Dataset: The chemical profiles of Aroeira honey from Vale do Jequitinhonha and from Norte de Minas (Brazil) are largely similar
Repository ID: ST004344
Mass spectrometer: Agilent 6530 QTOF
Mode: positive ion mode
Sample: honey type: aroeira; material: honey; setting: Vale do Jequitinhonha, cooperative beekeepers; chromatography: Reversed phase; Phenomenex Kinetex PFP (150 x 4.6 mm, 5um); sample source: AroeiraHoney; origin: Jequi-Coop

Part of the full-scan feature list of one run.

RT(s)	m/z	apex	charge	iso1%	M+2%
71	149.023	1.4e5	1	8	1
71	922.010	5.8e4	1	18	4
71	121.051	4.6e4	1	7	-
71	301.141	2.7e4	1	20	-
71	106.065	9.6e3	1	13	-
72	161.059	4.6e3	-	-	-
81	301.142	2.3e4	-	-	-
81	106.065	7.3e3	-	-	-
82	391.284	6.2e3	-	-	-
89	106.065	8.0e3	1	15	-
96	381.145	5.3e3	-	-	-
97	106.065	7.8e3	-	-	-
105	106.066	6.2e3	-	-	-
105	302.145	4.9e3	1	20	-
114	106.065	7.5e3	1	15	-
115	301.141	2.6e4	1	19	-
117	242.944	5.0e3	-	-	-
117	116.976	6.9e3	-	-	-
124	149.023	9.4e4	-	-	-
124	301.141	3.9e4	1	18	3
124	106.065	8.0e3	1	14	-
124	121.029	4.5e3	-	-	-
125	102.943	8.8e3	1	14	18
125	174.932	8.1e3	-	-	-
126	110.009	5.3e4	-	-	-
126	182.962	3.6e4	-	-	-
126	172.934	1.2e4	-	-	-
126	183.963	1.1e4	-	-	-
126	184.961	1.0e4	1	14	-
126	198.940	1.0e4	1	14	-
126	111.010	1.0e4	-	-	-
126	112.006	9.4e3	1	13	-
126	413.266	8.5e3	1	30	7
126	127.024	7.6e3	-	-	-
126	166.959	6.1e3	-	-	-
126	108.962	5.2e3	-	-	-
126	182.902	1.6e4	-	-	-
126	120.954	1.1e4	1	12	-
126	169.895	8.9e3	-	-	-
128	118.920	6.0e3	-	-	-
129	136.931	8.1e3	-	-	-
132	106.066	5.6e3	-	-	-
132	301.141	3.2e4	1	16	-
133	959.966	1.9e4	1	19	14
133	317.115	1.0e4	1	21	13
134	114.893	7.6e3	-	-	-
134	122.925	1.8e4	-	-	-
134	112.896	1.7e4	-	-	-
134	274.874	6.6e3	-	-	-
135	290.848	8.9e3	-	-	-
135	206.886	5.8e3	-	-	-
135	280.819	4.9e3	-	-	-
136	429.240	1.6e4	1	31	14
137	380.096	6.0e4	1	17	11
137	162.076	8.7e3	1	13	-
137	364.122	2.9e4	1	19	3
137	288.108	4.9e3	-	-	-
138	342.140	1.8e5	1	13	3
138	324.129	6.4e4	1	12	-
138	306.119	3.3e4	1	13	-
138	110.071	2.3e4	1	6	-
138	318.130	7.0e4	1	14	4
138	206.103	3.3e4	1	9	3
138	300.119	3.1e4	-	-	-
138	238.119	2.0e4	-	-	-
138	282.109	1.5e4	1	14	-
138	156.077	7.6e3	-	-	-
138	256.130	6.3e3	1	19	-
138	224.113	5.0e3	-	-	-
138	190.098	4.7e3	-	-	-
139	326.143	1.0e4	1	22	4
139	504.193	1.0e4	1	26	9
139	188.092	6.2e3	1	17	-
139	301.136	7.9e3	-	-	-
139	480.183	6.7e3	1	29	-
140	116.976	4.7e3	-	-	-
140	118.920	4.7e3	-	-	-
141	280.139	4.5e4	1	12	3
141	121.051	6.5e3	-	-	-
141	136.931	5.4e3	-	-	-
142	265.139	6.4e3	-	-	-
142	265.024	4.6e3	-	-	-
142	266.160	1.7e5	1	13	2
143	149.023	3.6e4	1	8	-
143	154.134	3.2e4	1	12	-
143	198.124	1.7e4	1	12	-
143	296.134	1.2e4	1	16	-
143	301.140	1.1e4	1	23	-
143	435.057	7.5e3	1	20	35
143	106.066	7.4e3	-	-	-
143	219.017	7.2e3	-	-	-
143	244.118	5.5e3	-	-	-
143	234.098	3.3e4	1	11	-
143	385.092	1.1e4	1	12	-
143	270.967	9.9e3	-	-	-
143	922.010	9.9e3	1	24	-
143	332.145	9.7e3	1	20	-
143	262.128	8.0e3	-	-	-
143	308.134	7.5e3	-	-	-
143	157.008	6.2e3	-	-	-
